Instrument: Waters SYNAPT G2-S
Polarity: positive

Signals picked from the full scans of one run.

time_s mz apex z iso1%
33 779.518 1.6e4 - -
33 399.144 1.6e4 - -
33 600.657 1.5e4 - -
33 842.447 1.3e4 - -
33 772.536 1.3e4 - -
33 718.571 1.2e4 - -
33 769.331 1.2e4 - -
33 836.607 1.2e4 - -
33 904.321 1.1e4 3 104
33 713.359 1.1e4 - -
33 838.458 9.8e3 - -
33 712.579 9.7e3 - -
33 872.480 9.3e3 - -
34 828.087 4.6e4 3 88
34 710.076 4.3e4 - -
34 710.219 3.8e4 - -
34 710.506 2.0e4 - -
34 831.750 2.0e4 3 86
34 679.208 1.9e4 - -
34 709.647 1.7e4 - -
34 779.608 1.6e4 - -
34 831.583 1.5e4 3 105
34 775.641 1.5e4 - -
34 678.923 1.3e4 - -
34 621.192 1.1e4 - -
34 779.427 1.1e4 - -
34 714.724 1.1e4 - -
34 846.064 1.1e4 - -
34 712.931 1.1e4 - -
34 705.138 1.1e4 - -
34 682.641 9.4e3 - -
35 827.920 3.9e4 3 121
35 709.790 3.8e4 - -
35 827.753 1.8e4 - -
35 835.072 1.8e4 - -
35 775.424 1.7e4 - -
35 679.065 1.7e4 - -
35 776.528 1.3e4 - -
35 779.790 1.3e4 - -
35 857.366 1.3e4 - -
35 846.434 1.3e4 - -
35 775.568 1.3e4 - -
35 835.414 1.2e4 - -
35 779.698 1.2e4 - -
35 904.581 1.2e4 - -
35 769.149 1.1e4 - -
35 776.852 1.1e4 - -
35 776.922 1.1e4 - -
35 836.843 1.0e4 - -
35 888.455 9.6e3 - -
35 791.739 9.2e3 3 217
35 775.710 9.0e3 - -
36 709.933 4.9e4 - -
36 775.495 2.1e4 - -
36 834.994 1.8e4 - -
36 904.409 1.7e4 - -
36 621.317 1.7e4 - -
36 774.531 1.7e4 - -
36 775.280 1.5e4 - -
36 835.147 1.4e4 - -
36 835.226 1.4e4 - -
36 834.764 1.2e4 - -
36 776.993 1.2e4 - -
36 950.408 1.1e4 - -
36 621.569 1.0e4 - -
36 836.454 1.0e4 - -
36 769.058 1.0e4 - -
36 679.496 9.3e3 - -
36 808.475 9.2e3 - -
36 796.509 8.6e3 - -
37 710.363 2.4e4 - -
37 621.443 1.7e4 - -
37 714.556 1.3e4 - -
37 993.502 1.3e4 - -
37 723.730 1.3e4 - -
37 777.063 1.2e4 - -
37 952.410 1.2e4 - -
37 857.272 1.1e4 - -
37 806.481 1.1e4 - -
37 831.418 1.1e4 - -
37 760.580 1.1e4 - -
37 750.513 1.1e4 - -
37 792.576 1.0e4 - -
37 846.262 9.1e3 - -
37 710.648 8.6e3 - -
37 621.694 8.5e3 - -
38 832.257 1.4e4 - -
38 775.351 1.4e4 - -
38 769.513 1.3e4 - -
38 920.399 1.3e4 - -
38 778.445 1.3e4 - -
38 857.468 1.2e4 - -
38 679.352 1.2e4 - -
38 836.681 1.1e4 - -
38 775.209 9.2e3 - -
38 840.453 9.2e3 - -
38 830.754 7.7e3 - -
40 834.916 1.7e4 - -
40 866.418 1.2e4 - -
40 830.502 1.1e4 - -
40 778.459 1.0e4 - -
40 740.598 9.8e3 - -
41 798.504 1.1e4 - -
41 982.345 9.5e3 - -
41 918.127 8.3e3 - -
42 769.241 1.2e4 - -
42 798.549 1.2e4 - -
42 897.299 9.1e3 - -
42 536.659 8.1e3 - -
42 98.919 7.5e3 - -
43 832.490 1.5e4 - -
43 778.520 1.1e4 - -
43 846.159 1.1e4 - -
43 870.449 1.0e4 - -
43 854.477 1.0e4 - -
43 896.217 8.6e3 - -
44 918.495 9.7e3 - -
44 476.704 8.7e3 - -
46 892.442 9.5e3 - -
46 480.699 7.3e3 - -
47 300.859 8.8e3 - -
47 772.518 7.8e3 - -
48 890.451 9.5e3 - -
48 760.593 8.7e3 - -
48 953.940 8.4e3 - -
48 918.218 7.9e3 - -
48 832.407 7.2e3 - -
50 714.571 1.5e4 - -
51 918.399 1.1e4 - -
51 896.443 8.0e3 - -
51 906.411 7.6e3 - -
51 470.692 7.1e3 - -
52 760.576 8.8e3 - -
52 774.537 8.6e3 - -
52 950.396 7.4e3 - -
52 814.498 6.3e3 - -
52 84.045 5.4e3 - -
53 866.428 7.1e3 - -
53 680.645 5.9e3 - -
54 779.697 7.6e3 - -
54 772.533 7.3e3 - -
54 754.535 6.3e3 - -
54 602.654 5.6e3 - -
55 758.569 1.0e4 - -
55 796.566 6.8e3 - -
56 723.733 5.5e3 - -
56 766.622 5.3e3 - -
57 790.500 8.4e3 - -
57 862.435 5.8e3 - -
59 740.601 7.5e3 - -
59 728.550 5.8e3 - -
59 556.673 5.7e3 - -
60 714.558 8.6e3 - -
60 358.770 4.5e3 - -
61 760.580 8.8e3 - -
61 798.547 7.9e3 - -
61 950.404 7.0e3 - -
61 492.651 4.4e3 - -
62 798.504 7.7e3 - -
62 836.494 6.9e3 - -
62 886.433 6.8e3 - -
62 776.856 5.5e3 - -
62 852.427 5.3e3 - -
62 738.604 4.6e3 - -
63 646.565 6.0e3 - -
63 714.643 5.8e3 - -
63 679.351 4.4e3 - -
63 448.811 4.1e3 - -
63 207.014 4.1e3 - -
64 714.579 1.1e4 - -
64 846.434 7.0e3 - -
64 896.520 6.9e3 - -
64 832.414 6.9e3 - -
64 896.443 6.7e3 - -
64 806.455 5.7e3 - -
64 678.922 4.8e3 - -
65 856.517 6.9e3 - -
65 848.463 6.1e3 - -
65 854.475 5.6e3 - -
65 660.612 5.4e3 - -
66 704.520 7.2e3 - -
66 680.645 5.4e3 - -
66 834.995 5.2e3 - -
66 705.138 4.5e3 - -
66 380.769 4.0e3 - -
68 832.548 6.1e3 - -
68 723.794 5.8e3 - -
68 842.442 5.6e3 - -
68 264.852 4.6e3 - -
68 150.014 4.1e3 - -
69 914.474 5.8e3 - -
70 754.533 7.0e3 - -
70 918.489 7.0e3 - -
70 768.516 4.9e3 - -
70 769.148 4.4e3 - -
71 778.521 7.5e3 - -
71 832.342 6.2e3 - -
71 858.507 5.6e3 - -
71 888.443 4.6e3 - -
71 608.566 4.2e3 - -
